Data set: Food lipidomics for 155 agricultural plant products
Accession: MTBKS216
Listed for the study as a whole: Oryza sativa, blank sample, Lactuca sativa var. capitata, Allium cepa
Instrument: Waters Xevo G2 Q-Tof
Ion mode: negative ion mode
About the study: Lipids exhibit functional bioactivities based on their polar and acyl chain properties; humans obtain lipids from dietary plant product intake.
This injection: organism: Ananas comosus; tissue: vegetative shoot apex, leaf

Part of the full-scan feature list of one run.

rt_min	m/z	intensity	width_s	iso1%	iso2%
10.76	107.026	2.0e2	3	-	-
10.77	124.050	3.4e2	3	-	-
10.77	158.975	8.7e2	2	-	-
10.77	221.845	2.5e2	7	-	-
10.77	124.055	2.2e2	2	-	-
10.79	199.804	3.3e2	2	-	-
10.79	115.003	1.9e2	2	-	-
10.79	133.013	4.1e2	4	-	-
10.79	127.049	2.6e2	3	-	-
10.79	187.943	2.5e2	2	-	-
10.79	700.511	1.9e2	2	-	-
10.79	197.811	4.6e2	4	-	-
10.79	106.036	2.4e2	2	-	-
10.80	138.019	2.8e2	1	-	-
10.81	320.716	5.5e2	4	-	-
10.81	121.038	2.6e2	4	-	-
10.81	123.056	2.1e2	3	-	-
10.81	122.036	3.2e2	2	-	-
10.81	189.865	2.2e2	2	-	-
10.81	149.048	2.1e2	3	-	-
10.81	159.973	1.9e2	2	-	-
10.82	324.710	6.4e2	2	-	-
10.82	673.485	3.8e2	5	-	-
10.82	201.955	2.5e2	3	-	-
10.82	159.978	3.2e2	2	-	-
10.82	187.936	2.3e2	2	-	-
10.82	115.005	2.3e2	2	-	-
10.82	106.042	2.0e2	2	-	-
10.83	673.473	3.9e2	6	-	-
10.83	430.630	2.0e2	3	-	-
10.83	197.806	5.0e2	7	-	-
10.84	698.481	2.5e2	2	-	-
10.84	318.719	3.9e2	4	-	-
10.85	195.809	3.9e2	3	-	-
10.86	696.472	2.8e2	2	-	-
10.86	123.060	2.3e2	2	-	-
10.86	257.814	2.0e2	2	-	-
10.86	138.024	1.9e2	3	-	-
10.87	669.439	2.7e2	2	-	-
10.87	148.051	3.5e2	3	-	-
